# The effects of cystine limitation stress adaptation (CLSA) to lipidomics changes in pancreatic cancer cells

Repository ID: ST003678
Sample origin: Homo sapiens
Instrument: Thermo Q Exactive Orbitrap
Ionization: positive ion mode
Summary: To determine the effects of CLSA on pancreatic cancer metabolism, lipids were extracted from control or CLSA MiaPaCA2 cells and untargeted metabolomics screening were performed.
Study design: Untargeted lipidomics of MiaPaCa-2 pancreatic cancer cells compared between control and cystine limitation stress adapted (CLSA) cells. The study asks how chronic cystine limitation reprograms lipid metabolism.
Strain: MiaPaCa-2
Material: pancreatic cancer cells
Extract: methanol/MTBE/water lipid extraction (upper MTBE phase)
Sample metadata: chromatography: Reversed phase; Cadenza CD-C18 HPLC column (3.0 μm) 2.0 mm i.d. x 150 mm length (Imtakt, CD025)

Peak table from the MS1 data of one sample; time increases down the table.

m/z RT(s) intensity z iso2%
900.6840 1323 7.7e5 - -
644.5981 1323 6.9e5 - -
794.6046 1323 5.0e5 - -
719.5787 1325 1.2e6 - -
776.5805 1325 9.8e5 - -
833.6500 1325 7.9e5 - -
330.2278 1325 7.2e5 - -
156.1747 1325 5.9e5 - -
152.0707 1325 5.0e5 - -
892.6795 1328 4.8e6 1 -
808.6220 1328 3.2e6 1 -
796.5854 1328 3.2e6 1 -
376.2694 1328 9.5e5 - -
288.2172 1328 8.1e5 - -
358.2591 1328 7.1e5 - -
348.2750 1328 4.1e5 - -
688.6243 1332 3.6e6 - -
704.6554 1332 3.5e6 - -
798.6001 1332 2.4e6 - -
702.6399 1332 2.3e6 - -
918.6883 1332 1.7e6 1 -
782.6501 1332 1.3e6 - -
716.5595 1335 1.9e6 1 -
800.6135 1335 1.2e6 - -
603.5346 1335 9.5e5 - -
847.6903 1338 6.0e6 1 -
768.5518 1338 3.9e6 1 -
805.6435 1338 2.5e6 1 -
596.5617 1338 1.8e6 - -
819.6594 1338 1.7e6 1 -
833.6753 1338 1.5e6 1 -
186.6408 1338 1.1e6 - -
837.6854 1341 2.1e6 1 -
408.2231 1341 1.3e6 - -
605.5372 1341 1.2e6 - -
466.2655 1341 7.1e5 - -
324.2020 1341 5.4e5 - -
844.6067 1343 5.6e6 1 18
568.5667 1343 3.8e6 - -
808.6664 1343 3.2e6 1 18
804.5903 1343 2.2e6 - -
854.6629 1343 1.2e6 - -
910.6387 1343 1.1e6 - -
768.5896 1343 1.0e6 - -
364.1967 1343 7.2e5 - -
335.1896 1343 6.9e5 - -
448.2545 1343 5.3e5 - -
352.1970 1343 4.5e5 - -
410.2385 1343 4.3e5 - -
798.6369 1346 4.0e6 1 -
996.8020 1346 2.7e6 1 -
654.6400 1346 2.4e6 - -
954.7553 1346 1.4e6 - -
553.5196 1346 1.4e6 - -
292.1757 1346 8.0e5 - -
171.1017 1346 4.8e5 - -
794.6061 1346 4.7e5 - -
181.1224 1346 4.2e5 - -
332.1707 1346 3.8e5 - -
680.6194 1350 6.1e6 1 -
570.5460 1350 6.1e6 1 -
822.6374 1350 5.0e6 1 -
708.6504 1350 4.3e6 1 -
718.5745 1350 3.8e6 1 -
694.6348 1350 3.8e6 1 -
746.6646 1350 3.5e6 1 -
688.5879 1350 2.2e6 - -
628.6239 1350 1.6e6 - -
916.6796 1350 1.5e6 - -
824.6155 1350 1.3e6 1 -
209.2014 1350 1.2e6 - -
659.5014 1350 8.4e5 - -
666.6038 1350 7.0e5 - -
788.6716 1350 7.0e5 - -
316.2121 1350 7.0e5 - -
156.1748 1350 6.3e5 - -
199.2170 1350 5.8e5 - -
216.1596 1350 5.7e5 - -
227.2119 1350 4.8e5 - -
376.1967 1350 4.6e5 - -
289.1649 1350 4.6e5 - -
462.2703 1350 4.2e5 - -
490.3012 1350 4.1e5 - -
388.2333 1350 4.0e5 - -
143.1544 1350 3.9e5 - -
447.3472 1350 3.9e5 - -
510.2916 1350 3.7e5 - -
566.3545 1350 3.5e5 - -
643.5274 1353 3.0e6 1 -
756.6352 1353 2.3e6 - -
876.6843 1353 1.9e6 1 -
169.0860 1353 1.7e6 - -
390.2490 1353 1.6e6 - -
360.2382 1353 1.6e6 - -
332.2069 1353 1.5e6 - -
392.2281 1353 1.3e6 - -
171.1493 1353 1.2e6 - -
348.2019 1353 1.2e6 - -
334.2225 1353 1.1e6 - -
230.2115 1353 9.0e5 - -
308.2069 1353 8.9e5 - -
322.2226 1353 8.9e5 - -
183.1017 1353 8.5e5 - -
420.3324 1353 7.9e5 - -
216.1960 1353 7.5e5 - -
434.2389 1353 7.1e5 - -
416.2648 1353 6.8e5 - -
266.1599 1353 6.6e5 - -
170.1904 1353 6.6e5 - -
244.2272 1353 6.5e5 - -
195.1857 1353 6.3e5 - -
374.2177 1353 6.2e5 - -
390.2127 1353 6.1e5 - -
432.2595 1353 5.9e5 - -
338.3419 1353 5.1e5 - -
360.2018 1353 5.0e5 - -
350.2176 1353 4.9e5 - -
188.1646 1353 4.7e5 - -
604.5366 1353 4.6e5 - -
767.4442 1356 5.5e6 1 -
378.2124 1356 4.9e6 - -
334.1861 1356 4.3e6 - -
795.4755 1356 3.9e6 - -
958.7190 1356 3.6e6 1 -
362.2174 1356 3.4e6 1 -
318.1912 1356 3.3e6 1 -
322.1861 1356 3.1e6 1 -
404.2645 1356 2.3e6 - -
376.2331 1356 2.2e6 - -
306.1913 1356 1.8e6 - -
213.2327 1356 1.8e6 - -
436.2542 1356 1.7e6 - -
278.1599 1356 1.5e6 - -
320.2069 1356 1.4e6 - -
380.2282 1356 1.4e6 - -
304.1756 1356 1.3e6 - -
452.2495 1356 1.3e6 - -
288.1806 1356 1.2e6 - -
831.6955 1356 1.2e6 - -
260.1494 1356 1.2e6 - -
464.3740 1356 9.7e5 - -
422.2752 1356 7.9e5 - -
274.2014 1356 7.8e5 - -
476.2858 1356 7.6e5 - -
433.2996 1356 6.0e5 - -
320.1707 1356 5.3e5 - -
300.1807 1356 4.9e5 - -
184.2061 1356 3.5e5 - -
617.5116 1360 4.9e6 1 -
577.5159 1360 3.9e6 1 -
339.2884 1360 3.6e6 1 -
1212.0351 1360 2.6e6 1 -
806.6053 1360 1.9e6 1 -
633.4857 1360 1.7e6 - -
279.1590 1360 1.7e6 - -
634.4892 1360 1.2e6 - -
290.1964 1360 1.0e6 - -
418.2439 1360 9.7e5 - -
276.1808 1360 7.1e5 - -
1207.0793 1363 4.7e6 1 -
596.5617 1363 3.8e6 1 -
818.5907 1363 3.1e6 1 -
813.6853 1363 2.6e6 1 -
664.5877 1363 2.4e6 1 -
749.6249 1363 1.4e6 - -
330.1912 1363 4.3e5 - -
825.6872 1366 1.5e6 - -
234.1337 1366 1.1e6 - -
748.6815 1366 6.5e5 - -
786.6012 1369 4.0e6 1 -
744.5922 1369 2.3e6 1 -
290.1600 1369 1.4e6 - -
181.1701 1369 7.8e5 - -
168.1748 1369 7.0e5 - -
786.6385 1369 6.7e5 - -
450.3067 1369 6.0e5 - -
812.6525 1369 5.3e5 - -
378.3005 1369 4.2e5 - -
313.2727 1372 5.3e6 1 -
591.4962 1372 4.5e6 1 -
551.5013 1372 3.0e6 1 -
808.6219 1372 2.8e6 1 -
828.6895 1372 2.7e6 1 -
756.5910 1372 2.0e6 1 -
607.4703 1372 1.1e6 - -
536.3436 1372 1.1e6 - -
374.2904 1372 7.5e5 - -
358.2226 1372 6.8e5 - -
364.2696 1372 6.5e5 - -
328.2485 1372 5.7e5 - -
492.2810 1372 5.5e5 - -
375.2575 1372 5.4e5 - -
366.2489 1372 5.4e5 - -
780.5907 1375 5.6e6 1 -
824.6165 1375 3.7e6 - -
776.6158 1375 2.7e6 1 -
874.6317 1375 1.7e6 - -
450.2703 1375 8.5e5 - -
379.2159 1375 8.3e5 - -
799.6399 1375 7.0e5 - -
142.1591 1375 4.2e5 - -
334.2589 1375 3.7e5 - -
798.6002 1377 2.2e6 1 -
392.2645 1377 1.6e6 - -
358.2589 1377 1.1e6 - -
416.3010 1377 7.4e5 - -
408.2959 1377 6.9e5 - -
316.2484 1377 6.2e5 - -
460.3272 1377 5.9e5 - -
448.3271 1377 5.2e5 - -
403.2888 1377 5.0e5 - -
430.3167 1377 4.5e5 - -
564.3379 1377 3.6e5 - -
320.2433 1377 3.5e5 - -
796.6661 1381 3.3e6 1 -
796.6197 1381 1.9e6 1 -
761.6533 1381 1.7e6 1 -
346.2589 1381 1.3e6 - -
332.2432 1381 1.2e6 1 -
832.6932 1381 1.1e6 - -
476.3224 1381 1.1e6 1 -
464.3227 1381 9.3e5 - -
386.2540 1381 8.0e5 - -
463.3100 1381 8.0e5 - -
407.2838 1381 7.0e5 - -
474.3066 1381 6.3e5 - -
430.2804 1381 5.3e5 - -
188.2285 1381 5.1e5 - -
319.1947 1381 4.3e5 - -
230.1387 1381 4.0e5 - -
370.2590 1381 3.7e5 - -
478.3898 1381 3.6e5 - -
155.1068 1381 3.5e5 - -
892.6792 1384 4.1e6 1 -
758.6059 1384 4.0e6 1 -
918.6955 1384 1.7e6 1 -
622.5776 1384 1.4e6 1 -
1193.8465 1384 1.1e6 - -
646.5772 1384 1.1e6 - -
831.6950 1384 8.7e5 - -
912.7076 1384 6.9e5 - -
752.5572 1384 6.3e5 - -
223.2170 1384 5.7e5 - -
153.0911 1384 4.7e5 - -
812.6168 1384 4.3e5 - -
202.1440 1384 4.0e5 - -
773.6537 1387 5.0e6 - -
760.5855 1387 3.9e6 1 21
799.6695 1387 3.7e6 - -
770.6036 1387 2.9e6 1 -
806.6751 1387 1.2e6 - -
248.1493 1387 1.1e6 - -
251.1854 1387 8.2e5 - -
327.0082 1387 8.1e5 - -
849.7410 1387 6.2e5 - -
246.1338 1387 5.8e5 - -
178.1591 1387 5.2e5 - -
806.6217 1387 5.0e5 - -
858.6219 1390 9.5e5 - -
419.3160 1390 7.7e5 1 -
730.6093 1390 5.9e5 - -
185.1731 1390 5.2e5 - -
389.2730 1390 5.1e5 - -
620.5979 1393 3.9e6 1 19
1156.7699 1393 2.2e6 1 -
721.7183 1393 2.0e6 - -
1235.9078 1393 8.8e5 1 -
446.2756 1393 6.7e5 - -
466.2654 1393 4.4e5 - -
380.2646 1393 3.7e5 - -
271.1541 1393 3.5e5 - -
826.6683 1396 6.0e6 1 15
747.7342 1396 4.6e6 1 16
782.6063 1396 2.7e6 1 29
446.3116 1396 1.9e6 1 -
674.6078 1396 1.6e6 - -
378.2489 1396 1.4e6 1 -
422.2753 1396 9.3e5 - -
851.6730 1396 7.9e5 - -
480.3176 1396 5.7e5 - -
488.3224 1396 5.4e5 - -
434.3120 1396 4.7e5 - -
490.3015 1396 4.6e5 - -
330.2641 1396 4.6e5 - -
504.3173 1396 4.5e5 - -
534.3642 1396 3.5e5 - -
664.5877 1399 3.6e6 1 -
705.6875 1399 1.9e6 1 28
600.5564 1399 1.8e6 1 -
719.7028 1399 1.4e6 1 -
733.7190 1399 1.3e6 1 -
492.3174 1399 1.2e6 - -
864.6842 1399 1.2e6 - -
232.1544 1399 1.1e6 - -
684.6508 1399 1.1e6 - -
478.3016 1399 1.0e6 - -
584.5620 1399 9.6e5 1 -
736.6811 1399 8.9e5 - -
690.6038 1399 8.0e5 1 -
302.2329 1399 7.4e5 - -
400.2698 1399 7.4e5 - -
628.6021 1399 7.1e5 - -
336.2382 1399 6.2e5 - -
402.2490 1399 6.1e5 - -
518.3330 1399 6.1e5 - -
405.2681 1399 5.7e5 - -
444.2958 1399 5.6e5 - -
450.3583 1399 5.6e5 - -
164.1436 1399 5.5e5 - -
838.6295 1399 5.4e5 - -
199.1807 1399 5.1e5 - -
348.2748 1399 4.9e5 - -
342.2278 1399 4.9e5 - -
260.1858 1399 4.8e5 - -
276.2172 1399 4.8e5 - -
534.3281 1399 4.5e5 - -
438.2703 1399 4.1e5 - -
532.3487 1399 4.0e5 - -
592.3701 1399 3.9e5 - -
421.2631 1399 3.9e5 - -
213.1123 1399 3.5e5 - -
418.2801 1403 3.5e6 - -
704.5594 1403 2.9e6 1 -
406.2803 1403 2.6e6 - -
652.5880 1403 2.5e6 1 -
434.2752 1403 1.9e6 - -
388.2696 1403 1.7e6 - -
376.2696 1403 1.5e6 - -
348.2382 1403 1.5e6 - -
754.5722 1403 1.2e6 - -
833.7112 1403 9.2e5 - -
520.3487 1403 8.0e5 1 -
356.2433 1403 7.8e5 - -
464.2860 1403 6.2e5 - -
360.2746 1403 6.0e5 - -
182.1905 1403 5.9e5 - -
372.2383 1403 5.5e5 - -
414.2855 1403 4.2e5 - -
594.3856 1403 4.1e5 - -
458.3117 1403 3.9e5 - -
462.2702 1403 3.8e5 - -
868.6791 1406 5.0e6 1 19
759.6095 1406 1.2e6 - -
876.6476 1406 1.2e6 - -
802.6893 1406 9.2e5 - -
506.3329 1406 7.6e5 - -
786.6365 1406 6.1e5 - -
384.2746 1406 5.0e5 - -
192.1749 1406 4.1e5 - -
626.5723 1409 5.0e6 1 -
850.6324 1409 3.7e6 1 17
994.7168 1409 3.3e6 - -
762.6372 1409 2.2e6 1 -
710.6659 1409 1.8e6 - -
902.6997 1413 3.0e6 1 34
894.6949 1413 2.1e6 1 -
695.7031 1413 1.2e6 - -
295.2100 1413 1.2e6 - -
203.4196 1416 1.7e6 - -
204.1232 1416 1.5e6 - -
824.6744 1416 1.4e6 2 -
812.9479 1416 1.2e6 - -
998.7499 1416 9.9e5 - -
203.6705 1416 5.7e5 - -
788.6516 1418 3.7e6 1 -
852.6844 1418 3.6e6 1 19
1108.7708 1418 2.0e6 1 -
621.6015 1418 1.8e6 - -
329.0053 1420 9.6e5 - -
920.7092 1420 7.7e5 - -
690.6036 1422 1.5e6 - -
171.1493 1422 1.2e6 - -
784.6221 1426 2.1e6 - -
808.6226 1426 1.4e6 - -
304.2484 1426 7.9e5 - -
246.1702 1426 7.1e5 - -
444.2960 1426 6.0e5 - -
218.1388 1426 5.2e5 - -
377.2726 1426 4.6e5 - -
477.3258 1426 4.4e5 - -
188.1646 1426 3.8e5 - -
824.6166 1429 2.7e6 - -
826.6318 1429 2.4e6 1 -
754.6713 1429 1.5e6 1 -
566.3540 1429 5.6e5 - -
404.2282 1429 4.1e5 - -
384.2747 1429 3.9e5 - -
592.3696 1429 3.7e5 - -
832.6639 1432 4.2e6 1 18
876.6847 1432 3.0e6 1 -
771.6380 1432 1.6e6 - -
494.2963 1432 6.9e5 - -
360.2746 1432 6.8e5 - -
408.2962 1432 6.8e5 - -
276.2173 1432 5.1e5 - -
448.3275 1432 4.9e5 - -
272.1858 1432 4.5e5 - -
532.3490 1432 4.5e5 - -
365.2367 1432 4.1e5 - -
272.2221 1432 3.7e5 - -
